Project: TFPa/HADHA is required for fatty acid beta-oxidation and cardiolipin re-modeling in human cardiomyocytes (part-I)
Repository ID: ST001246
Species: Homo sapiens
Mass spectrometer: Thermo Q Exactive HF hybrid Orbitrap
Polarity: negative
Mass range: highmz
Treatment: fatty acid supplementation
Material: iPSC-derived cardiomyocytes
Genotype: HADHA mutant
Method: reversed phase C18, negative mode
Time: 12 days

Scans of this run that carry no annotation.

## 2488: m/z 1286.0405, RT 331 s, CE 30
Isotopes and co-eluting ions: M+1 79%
91.0553 (14), 133.8305 (17), 303.2325 (21), 304.2431 (100), 329.2489 (84), 713.8471 (57), 748.5269 (85)

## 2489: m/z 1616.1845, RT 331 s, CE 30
77.2931 (24), 83.6539 (26), 100.7716 (23), 102.3911 (22), 281.2488 (53), 304.2562 (100), 477.3918 (27), 712.5735 (32), 770.5652 (40), 1008.6615 (33), 1310.0632 (26), 1495.2441 (27), 1532.6198 (30)

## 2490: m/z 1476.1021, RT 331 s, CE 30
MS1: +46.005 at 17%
170.1185 (9), 252.0958 (10), 255.2329 (71), 281.2491 (100), 304.2455 (51), 416.1657 (10), 644.9406 (10), 711.3640 (17), 716.5236 (48), 1063.4540 (10)

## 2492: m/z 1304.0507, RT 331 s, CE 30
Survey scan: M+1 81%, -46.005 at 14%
173.1575 (15), 281.2463 (23), 304.2523 (100), 305.2507 (75), 311.7690 (16), 713.4354 (25), 766.5441 (21), 1108.9843 (18)

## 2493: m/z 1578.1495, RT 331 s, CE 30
142.4149 (25), 190.4397 (26), 281.2488 (53), 304.2249 (43), 304.2678 (100), 357.6093 (27), 712.2531 (49), 952.5281 (27)

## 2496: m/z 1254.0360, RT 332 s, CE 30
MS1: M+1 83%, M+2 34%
140.0105 (5), 255.2327 (66), 281.2485 (100), 303.2654 (3), 304.2395 (16), 304.2758 (3), 716.5250 (39), 810.7794 (4), 851.2155 (3)

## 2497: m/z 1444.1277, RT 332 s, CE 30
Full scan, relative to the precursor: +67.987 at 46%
135.9226 (8), 255.2337 (62), 281.2490 (100), 304.2430 (40), 589.0359 (9), 711.3787 (10), 716.5225 (81), 725.5409 (10), 952.0291 (10), 1040.8369 (9)

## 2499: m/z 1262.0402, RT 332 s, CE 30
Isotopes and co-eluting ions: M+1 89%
304.2507 (66), 305.2482 (100), 447.1952 (16), 523.0797 (16), 711.1984 (20), 724.5270 (32), 759.2144 (18), 1048.7919 (19)

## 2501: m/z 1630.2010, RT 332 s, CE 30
72.7422 (41), 94.7831 (40), 149.1859 (44), 279.2337 (94), 281.2493 (98), 304.2243 (74), 304.2650 (100), 307.1340 (48), 324.3058 (46), 628.9919 (47), 714.0676 (52), 771.5734 (68), 870.2502 (52), 881.6915 (51), 1267.0132 (52)

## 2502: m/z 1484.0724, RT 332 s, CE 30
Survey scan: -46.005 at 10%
167.9068 (27), 207.2635 (24), 228.9780 (27), 255.2325 (57), 262.8384 (27), 281.2485 (100), 283.2635 (48), 303.2350 (36), 304.2310 (59), 305.2474 (50), 372.3080 (24), 711.3900 (46), 716.5229 (31)

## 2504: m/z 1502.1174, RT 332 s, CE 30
78.9579 (3), 140.0107 (2), 255.2328 (52), 281.2486 (100), 281.2842 (3), 304.2327 (8), 304.2758 (3), 713.6975 (3), 713.8235 (2), 716.5250 (41), 1036.2705 (2)

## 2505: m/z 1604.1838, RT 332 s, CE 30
101.8575 (20), 173.9292 (19), 212.4893 (20), 279.2319 (23), 281.2491 (36), 304.2428 (100), 371.8838 (19), 1238.4972 (20)

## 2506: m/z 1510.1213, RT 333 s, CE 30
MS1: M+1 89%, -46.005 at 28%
72.3521 (14), 168.8658 (18), 169.6543 (16), 181.3402 (17), 255.2331 (26), 281.2488 (94), 304.2364 (68), 304.2711 (17), 305.2485 (100), 688.1777 (17), 711.3748 (28)

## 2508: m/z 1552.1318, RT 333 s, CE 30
74.3962 (7), 91.0871 (6), 98.0946 (7), 116.9819 (7), 125.9089 (7), 240.2626 (7), 283.2649 (62), 303.2329 (100), 304.2241 (14), 304.2647 (21), 339.8956 (7), 417.7918 (7), 521.3728 (6), 713.0123 (11), 766.5364 (51), 1414.0527 (8)

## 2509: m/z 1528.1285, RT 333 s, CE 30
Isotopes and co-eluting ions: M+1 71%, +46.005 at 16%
92.0839 (9), 100.4709 (11), 117.1562 (10), 119.9743 (10), 149.4914 (9), 186.3328 (10), 255.2344 (20), 281.2482 (100), 303.2326 (12), 304.2541 (48), 375.6709 (10), 713.0223 (16)

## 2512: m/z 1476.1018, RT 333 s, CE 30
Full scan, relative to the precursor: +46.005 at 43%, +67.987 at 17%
71.0136 (10), 224.9121 (11), 255.2330 (57), 281.2485 (100), 304.2208 (13), 304.2573 (52), 602.1617 (11), 603.9254 (11), 712.6919 (18), 716.5190 (22), 948.5975 (12)

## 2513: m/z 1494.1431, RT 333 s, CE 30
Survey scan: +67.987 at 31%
70.0635 (13), 130.1332 (12), 283.2639 (57), 303.2332 (100), 304.2306 (44), 304.2709 (24), 712.9774 (24), 766.5486 (26), 1140.6560 (13)

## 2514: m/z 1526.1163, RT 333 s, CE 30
87.2057 (11), 99.0709 (13), 101.4879 (11), 119.9243 (11), 131.3597 (13), 133.0903 (12), 229.0731 (13), 239.8827 (11), 271.7932 (12), 283.2629 (55), 303.2323 (100), 304.2410 (64), 711.4080 (18), 735.6410 (12), 766.5353 (65), 1148.9535 (13)

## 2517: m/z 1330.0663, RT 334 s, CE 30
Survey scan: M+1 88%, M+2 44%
108.9767 (8), 256.0078 (8), 272.9950 (9), 283.2649 (54), 303.2341 (100), 304.2547 (40), 713.4324 (18), 766.5402 (42), 1136.0205 (11), 1286.1703 (10)

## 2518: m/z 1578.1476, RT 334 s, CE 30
85.1696 (16), 96.4059 (16), 118.2765 (16), 144.5374 (18), 178.7354 (17), 283.2641 (90), 303.2338 (100), 304.2569 (69), 320.2908 (20), 657.7094 (22), 711.3804 (22), 766.5395 (71), 1402.7437 (18)

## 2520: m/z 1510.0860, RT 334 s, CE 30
70.3099 (10), 107.4530 (9), 113.4490 (9), 126.8317 (10), 131.9747 (10), 141.7962 (9), 174.7296 (8), 212.0806 (8), 281.2480 (100), 283.2651 (19), 303.2336 (45), 304.2245 (9), 304.2585 (20), 305.2505 (13), 349.1142 (9), 531.6876 (9), 766.5413 (12), 767.5396 (12), 1126.2952 (10)

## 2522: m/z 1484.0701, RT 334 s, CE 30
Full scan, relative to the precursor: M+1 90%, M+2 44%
130.8569 (5), 255.2337 (41), 281.2491 (100), 283.2641 (51), 303.2335 (85), 304.2422 (28), 453.8004 (6), 511.9294 (5), 712.5499 (8), 716.5263 (49), 746.2717 (5), 766.5393 (73)

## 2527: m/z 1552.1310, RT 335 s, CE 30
76.9574 (3), 78.9577 (3), 97.4759 (3), 125.4831 (3), 259.2433 (6), 283.2643 (58), 303.2333 (100), 304.2363 (16), 412.5573 (3), 480.3094 (7), 616.8464 (3), 766.5406 (61), 1045.9790 (3), 1128.9294 (3), 1152.9579 (3)

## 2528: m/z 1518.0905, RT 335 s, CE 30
79.7026 (15), 102.7536 (14), 111.6564 (14), 111.8528 (16), 114.0571 (16), 141.4308 (17), 149.1857 (15), 283.2644 (29), 304.2576 (100), 305.2507 (36), 712.7188 (34), 766.5370 (23), 785.1324 (19), 1034.4631 (18), 1295.8834 (18)

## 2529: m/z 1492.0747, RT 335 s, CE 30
132.9707 (15), 178.9001 (15), 264.7121 (16), 283.2657 (17), 303.2342 (19), 304.2444 (100), 305.2472 (35), 552.2056 (15), 713.2768 (21)

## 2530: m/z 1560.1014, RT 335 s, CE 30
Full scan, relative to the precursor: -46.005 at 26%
70.1174 (16), 124.8970 (17), 140.1480 (17), 179.3738 (17), 226.5698 (17), 283.2643 (31), 303.2337 (100), 304.2519 (70), 329.2520 (17), 566.1010 (15)

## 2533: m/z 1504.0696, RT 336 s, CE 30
75.2458 (44), 90.6705 (48), 168.2794 (49), 304.2291 (100), 328.7654 (45), 542.1199 (51), 859.0822 (59)

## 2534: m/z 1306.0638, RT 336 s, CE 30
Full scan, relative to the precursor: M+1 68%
142.9641 (18), 281.2496 (100), 304.2308 (58), 510.7500 (18), 711.3061 (23), 742.5328 (23), 870.1541 (20), 977.8331 (19), 1058.8418 (18)

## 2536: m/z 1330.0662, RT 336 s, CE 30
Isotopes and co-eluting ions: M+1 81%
153.0938 (5), 259.2455 (6), 283.2660 (45), 303.2334 (100), 304.2260 (11), 304.2653 (11), 480.3115 (8), 766.5402 (65)

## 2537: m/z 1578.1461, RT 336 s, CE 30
98.3525 (14), 110.3337 (16), 121.4839 (12), 134.8332 (14), 206.8833 (13), 283.2649 (49), 303.2338 (100), 304.2495 (60), 400.8725 (12), 438.0049 (16), 766.5432 (53), 1007.6645 (14), 1192.7843 (16)

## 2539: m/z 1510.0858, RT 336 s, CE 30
78.9576 (2), 140.0103 (5), 196.0380 (3), 259.2436 (5), 281.2486 (100), 281.2844 (2), 283.2645 (31), 303.2332 (51), 304.2292 (3), 304.2688 (3), 480.3100 (4), 742.5415 (28), 766.5422 (31)

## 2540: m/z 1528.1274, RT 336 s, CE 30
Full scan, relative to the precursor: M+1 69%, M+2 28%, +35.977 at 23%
94.8891 (11), 120.7852 (13), 123.8185 (13), 126.7134 (13), 138.5393 (12), 178.2206 (12), 204.1427 (14), 220.5119 (13), 281.2474 (100), 304.2363 (69), 457.6374 (17), 711.3438 (18), 742.5433 (15), 802.7018 (14)

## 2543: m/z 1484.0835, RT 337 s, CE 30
103.8877 (7), 194.7700 (7), 283.2654 (61), 303.2334 (100), 304.2405 (33), 711.3774 (9), 716.5136 (9), 766.5423 (69), 1186.4576 (9)

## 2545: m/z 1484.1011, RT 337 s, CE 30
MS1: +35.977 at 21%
74.9159 (11), 230.1543 (14), 246.0372 (12), 253.2155 (13), 259.2457 (14), 281.2487 (17), 283.2634 (97), 303.2337 (100), 304.2505 (58), 487.0194 (13), 711.3465 (18), 766.5385 (71)

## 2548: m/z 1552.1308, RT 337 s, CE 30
115.8540 (12), 131.3623 (12), 283.2635 (62), 303.2326 (100), 304.2521 (66), 453.8386 (11), 712.9408 (18), 766.5377 (43), 1459.1177 (12)

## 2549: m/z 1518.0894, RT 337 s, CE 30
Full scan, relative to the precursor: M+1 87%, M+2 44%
86.4191 (23), 135.4847 (24), 156.1520 (29), 209.4033 (22), 230.9366 (24), 304.2340 (100), 304.2700 (25), 305.2475 (24), 633.8904 (25), 711.3958 (31)

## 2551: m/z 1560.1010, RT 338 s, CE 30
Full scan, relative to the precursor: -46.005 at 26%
70.4256 (18), 85.6972 (21), 127.0689 (27), 233.3888 (27), 283.2639 (85), 284.2703 (28), 303.2319 (100), 304.2287 (24), 304.2617 (44), 554.5275 (23), 588.8798 (20), 1179.4004 (25), 1270.6360 (25)

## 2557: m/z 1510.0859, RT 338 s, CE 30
75.2348 (2), 78.9577 (3), 84.2280 (2), 140.0110 (4), 193.0134 (2), 209.5341 (2), 281.2484 (100), 283.2648 (35), 303.2331 (62), 304.2285 (5), 574.9625 (3), 742.5416 (31), 766.5401 (39)

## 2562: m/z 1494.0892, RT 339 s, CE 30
186.1861 (10), 254.8544 (9), 281.2483 (98), 304.2369 (52), 305.2471 (15), 331.2644 (100), 742.5438 (33), 750.5430 (39), 1461.3252 (11)

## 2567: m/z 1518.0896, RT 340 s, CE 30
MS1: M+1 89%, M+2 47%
169.1836 (18), 203.1725 (16), 237.5457 (15), 242.8777 (13), 281.2486 (23), 283.2647 (53), 303.2333 (72), 304.2399 (69), 331.2639 (100), 500.7252 (16), 750.5421 (64), 766.5311 (64), 1417.0770 (22), 1475.7629 (16)

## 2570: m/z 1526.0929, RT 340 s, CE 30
72.3164 (21), 140.6902 (24), 186.7678 (23), 229.5934 (26), 258.9489 (24), 304.2585 (88), 331.2639 (100), 493.1846 (28), 634.6385 (27), 638.5019 (24), 711.3976 (32), 872.7333 (25), 1204.1749 (25)

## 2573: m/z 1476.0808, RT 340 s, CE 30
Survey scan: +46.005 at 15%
304.2516 (53), 305.2485 (69), 331.2641 (100), 580.0695 (10), 712.6829 (11), 724.5330 (20), 750.5416 (17), 1333.1852 (12)

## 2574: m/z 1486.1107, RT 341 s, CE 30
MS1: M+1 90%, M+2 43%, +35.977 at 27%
279.2329 (100), 281.2483 (55), 283.2657 (41), 304.2404 (44), 712.4781 (12), 742.5386 (58)

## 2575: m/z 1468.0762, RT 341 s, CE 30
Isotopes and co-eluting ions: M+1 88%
145.9822 (16), 172.9240 (17), 243.9718 (17), 279.2351 (18), 304.2349 (38), 305.2491 (100), 331.2652 (91), 569.7130 (18), 711.3681 (29), 724.5283 (27), 750.5454 (34)

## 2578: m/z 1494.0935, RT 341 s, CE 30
78.9579 (4), 279.2331 (42), 281.2494 (8), 283.2630 (16), 304.2456 (11), 331.2192 (3), 331.2643 (100), 418.2732 (3), 436.2838 (11), 712.6981 (3), 742.5344 (15), 750.5458 (40)

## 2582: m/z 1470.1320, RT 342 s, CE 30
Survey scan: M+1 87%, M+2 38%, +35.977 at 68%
78.9581 (10), 136.0748 (9), 171.2142 (8), 304.2395 (48), 305.2492 (10), 331.2643 (100), 436.2834 (10), 443.0414 (8), 532.3328 (8), 596.7233 (9), 713.3323 (16), 750.5492 (54)

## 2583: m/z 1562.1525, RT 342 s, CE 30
79.8948 (9), 82.9413 (9), 85.5830 (8), 152.0875 (9), 304.2366 (38), 331.2644 (100), 433.2162 (12), 749.1074 (9), 750.5459 (53), 1233.0917 (11)

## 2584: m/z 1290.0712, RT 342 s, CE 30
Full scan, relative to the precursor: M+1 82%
228.1380 (14), 252.0342 (13), 304.2468 (73), 331.2643 (100), 750.5438 (45)

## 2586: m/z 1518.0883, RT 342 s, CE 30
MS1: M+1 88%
76.6656 (23), 104.1478 (20), 113.6618 (24), 129.0753 (19), 167.4720 (20), 303.2318 (38), 304.2565 (100), 331.2648 (89), 750.5411 (27)

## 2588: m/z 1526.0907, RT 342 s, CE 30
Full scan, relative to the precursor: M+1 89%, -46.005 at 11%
75.3520 (16), 198.1815 (14), 243.2438 (12), 304.2425 (78), 327.2318 (28), 331.2666 (100), 355.3086 (16), 467.3797 (15), 713.1292 (29), 713.2589 (22), 750.5366 (21), 774.5443 (26), 1033.5698 (15), 1358.4813 (20), 1381.0193 (18)

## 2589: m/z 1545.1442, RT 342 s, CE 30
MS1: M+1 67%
137.1816 (18), 195.1256 (20), 240.4618 (19), 284.1241 (18), 304.2470 (75), 330.5070 (20), 331.2647 (100), 332.2674 (28), 711.4127 (23), 741.4526 (22), 750.5519 (28), 751.5420 (36), 1198.6248 (20), 1529.8958 (24)

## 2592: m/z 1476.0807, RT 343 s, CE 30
77.0611 (5), 78.9579 (9), 120.1552 (5), 304.2431 (29), 305.2487 (100), 331.2642 (99), 375.2314 (6), 418.2753 (8), 427.8255 (5), 436.2764 (13), 643.1033 (5), 712.5541 (7), 724.5312 (41), 750.5449 (49)

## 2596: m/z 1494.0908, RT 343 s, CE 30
118.9393 (4), 207.8053 (4), 279.2330 (41), 281.2473 (6), 283.2644 (21), 304.2287 (11), 305.2526 (5), 331.2640 (100), 436.2793 (7), 487.7125 (4), 712.7543 (8), 742.5297 (20), 750.5487 (46)

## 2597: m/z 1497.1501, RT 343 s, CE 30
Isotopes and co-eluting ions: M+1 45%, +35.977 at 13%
92.1053 (9), 107.0721 (9), 304.2417 (49), 331.2634 (100), 332.2675 (55), 433.1933 (10), 751.5487 (20)

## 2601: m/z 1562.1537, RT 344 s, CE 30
75.7956 (7), 79.0233 (8), 79.5861 (7), 82.0675 (7), 111.1251 (7), 151.8210 (8), 262.9528 (9), 304.2554 (36), 331.2644 (100), 332.2693 (30), 372.4416 (9), 494.3608 (8), 512.9367 (9), 712.6116 (10), 750.5427 (41), 751.5446 (38)

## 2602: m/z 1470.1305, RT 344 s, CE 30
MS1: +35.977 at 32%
78.9578 (11), 79.0315 (12), 304.2458 (67), 305.2488 (22), 331.2650 (100), 712.7562 (14), 750.5448 (48)

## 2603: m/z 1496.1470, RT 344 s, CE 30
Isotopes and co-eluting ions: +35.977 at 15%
304.2498 (25), 305.2489 (7), 309.3414 (6), 331.2644 (100), 332.2693 (9), 750.5477 (58), 1287.6410 (5)

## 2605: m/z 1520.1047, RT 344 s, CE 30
98.9577 (19), 100.1381 (22), 118.2055 (23), 304.2515 (98), 331.2639 (100), 711.4070 (25), 776.5571 (26)

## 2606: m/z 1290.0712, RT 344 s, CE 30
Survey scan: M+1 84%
80.0323 (13), 87.0075 (19), 149.0765 (14), 243.0823 (16), 290.0912 (24), 304.2465 (100), 331.2641 (22), 508.3004 (17), 527.4745 (17), 594.7915 (20), 713.6113 (25)

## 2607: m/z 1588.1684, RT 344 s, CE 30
70.7586 (14), 79.0454 (17), 168.3053 (15), 304.2558 (100), 331.2632 (65), 332.2680 (22), 396.8304 (17), 1153.6890 (20)

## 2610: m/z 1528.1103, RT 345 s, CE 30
77.2641 (5), 91.9384 (6), 104.9914 (5), 132.6728 (6), 165.9895 (5), 167.7021 (5), 199.0382 (5), 255.9023 (5), 304.2508 (31), 305.2477 (21), 331.2643 (100), 713.0059 (9), 750.5469 (26), 776.5629 (30), 939.5901 (6), 1075.5438 (6)

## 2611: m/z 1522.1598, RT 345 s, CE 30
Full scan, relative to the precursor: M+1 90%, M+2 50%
140.7096 (7), 304.2253 (16), 304.2647 (20), 331.2637 (100), 415.6912 (8), 628.8554 (9), 711.4291 (9), 776.5591 (53), 991.5394 (8), 1218.0303 (9)

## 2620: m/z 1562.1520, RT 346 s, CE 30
228.4031 (21), 228.5699 (22), 304.2386 (100), 305.2491 (76), 331.2633 (76), 579.5867 (24), 750.5475 (38), 774.5649 (20)
